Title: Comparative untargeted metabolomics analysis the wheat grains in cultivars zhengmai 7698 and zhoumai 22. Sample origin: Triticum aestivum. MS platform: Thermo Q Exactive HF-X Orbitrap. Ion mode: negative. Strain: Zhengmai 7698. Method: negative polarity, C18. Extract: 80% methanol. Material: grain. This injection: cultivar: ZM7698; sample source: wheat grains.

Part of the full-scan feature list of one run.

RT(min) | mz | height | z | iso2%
6.17 | 361.011 | 5.2e6 | - | -
6.17 | 278.987 | 5.2e6 | - | -
6.17 | 403.021 | 4.5e6 | - | -
6.17 | 315.007 | 4.4e6 | - | -
6.17 | 447.028 | 4.3e6 | - | -
6.17 | 344.998 | 4.2e6 | - | -
6.17 | 327.007 | 4.0e6 | - | -
6.17 | 290.988 | 3.8e6 | - | -
6.17 | 313.010 | 3.8e6 | - | -
6.17 | 292.986 | 3.7e6 | - | -
6.17 | 258.981 | 3.4e6 | - | -
6.17 | 270.982 | 3.1e6 | - | -
6.17 | 377.023 | 2.7e6 | - | -
6.17 | 409.030 | 2.1e6 | - | -
6.17 | 325.028 | 1.7e6 | - | -
6.17 | 426.983 | 1.5e6 | - | -
6.17 | 221.625 | 1.2e6 | - | -
6.18 | 281.003 | 6.8e6 | - | -
6.18 | 320.998 | 6.0e6 | - | -
6.18 | 329.004 | 5.5e6 | - | -
6.18 | 229.009 | 5.0e6 | - | -
6.18 | 353.004 | 4.9e6 | - | -
6.18 | 334.995 | 4.5e6 | - | -
6.18 | 647.366 | 4.4e6 | 1 | -
6.18 | 419.033 | 4.4e6 | - | -
6.18 | 279.121 | 4.1e6 | - | -
6.18 | 393.018 | 3.2e6 | - | -
6.18 | 341.022 | 2.2e6 | - | -
6.18 | 649.382 | 2.2e6 | - | -
6.18 | 339.025 | 2.1e6 | - | -
6.18 | 361.029 | 1.8e6 | - | -
6.18 | 207.102 | 1.5e6 | - | -
6.19 | 211.134 | 7.9e6 | - | -
6.19 | 351.026 | 1.7e6 | - | -
6.19 | 394.891 | 1.5e6 | - | -
6.20 | 437.023 | 6.3e6 | - | -
6.20 | 377.291 | 6.2e6 | - | -
6.20 | 267.006 | 4.5e6 | - | -
6.20 | 299.027 | 4.5e6 | - | -
6.20 | 288.991 | 4.2e6 | - | -
6.20 | 418.996 | 4.0e6 | - | -
6.20 | 449.006 | 3.8e6 | - | -
6.20 | 493.012 | 2.4e6 | - | -
6.20 | 589.323 | 2.2e6 | - | -
6.20 | 423.297 | 2.2e6 | - | -
6.20 | 823.398 | 1.9e6 | - | -
6.20 | 449.043 | 1.8e6 | - | -
6.20 | 595.022 | 1.5e6 | - | -
6.20 | 553.013 | 1.3e6 | - | -
6.20 | 321.171 | 1.2e6 | - | -
6.20 | 415.057 | 1.2e6 | - | -
6.21 | 300.992 | 6.6e6 | - | -
6.21 | 455.014 | 5.8e6 | - | -
6.21 | 433.011 | 5.8e6 | - | -
6.21 | 317.005 | 5.6e6 | - | -
6.21 | 266.987 | 5.4e6 | - | -
6.21 | 286.994 | 5.2e6 | - | -
6.21 | 332.998 | 5.0e6 | - | -
6.21 | 331.001 | 4.5e6 | - | -
6.21 | 316.986 | 4.4e6 | - | -
6.21 | 451.002 | 4.3e6 | - | -
6.21 | 335.014 | 4.2e6 | - | -
6.21 | 453.018 | 3.9e6 | - | -
6.21 | 451.039 | 3.9e6 | - | -
6.21 | 380.998 | 3.7e6 | - | -
6.21 | 395.014 | 3.6e6 | - | -
6.21 | 463.022 | 3.4e6 | - | -
6.21 | 319.019 | 3.2e6 | - | -
6.21 | 399.026 | 3.2e6 | - | -
6.21 | 367.083 | 3.2e6 | - | -
6.21 | 479.034 | 3.0e6 | - | -
6.21 | 251.093 | 2.9e6 | - | -
6.21 | 461.024 | 2.3e6 | - | -
6.21 | 431.229 | 2.3e6 | - | -
6.21 | 441.036 | 2.0e6 | - | -
6.21 | 478.996 | 1.9e6 | - | -
6.21 | 507.028 | 1.9e6 | - | -
6.21 | 461.043 | 1.9e6 | - | -
6.21 | 381.035 | 1.8e6 | - | -
6.21 | 446.990 | 1.6e6 | - | -
6.21 | 473.044 | 1.6e6 | - | -
6.21 | 322.978 | 1.3e6 | - | -
6.21 | 402.983 | 1.3e6 | - | -
6.21 | 495.046 | 1.2e6 | - | -
6.22 | 345.228 | 5.4e6 | - | -
6.22 | 385.011 | 4.5e6 | - | -
6.22 | 367.211 | 2.6e6 | - | -
6.22 | 463.193 | 2.2e6 | - | -
6.22 | 349.200 | 2.0e6 | - | -
6.23 | 395.205 | 8.1e6 | 1 | -
6.23 | 237.111 | 5.6e6 | - | -
6.23 | 287.012 | 4.8e6 | - | -
6.23 | 556.234 | 4.8e6 | - | -
6.23 | 346.995 | 4.7e6 | - | -
6.23 | 469.030 | 4.4e6 | - | -
6.23 | 339.088 | 4.0e6 | - | -
6.23 | 481.030 | 2.6e6 | - | -
6.23 | 236.979 | 2.5e6 | - | -
6.23 | 451.021 | 2.3e6 | - | -
6.23 | 281.023 | 1.7e6 | - | -
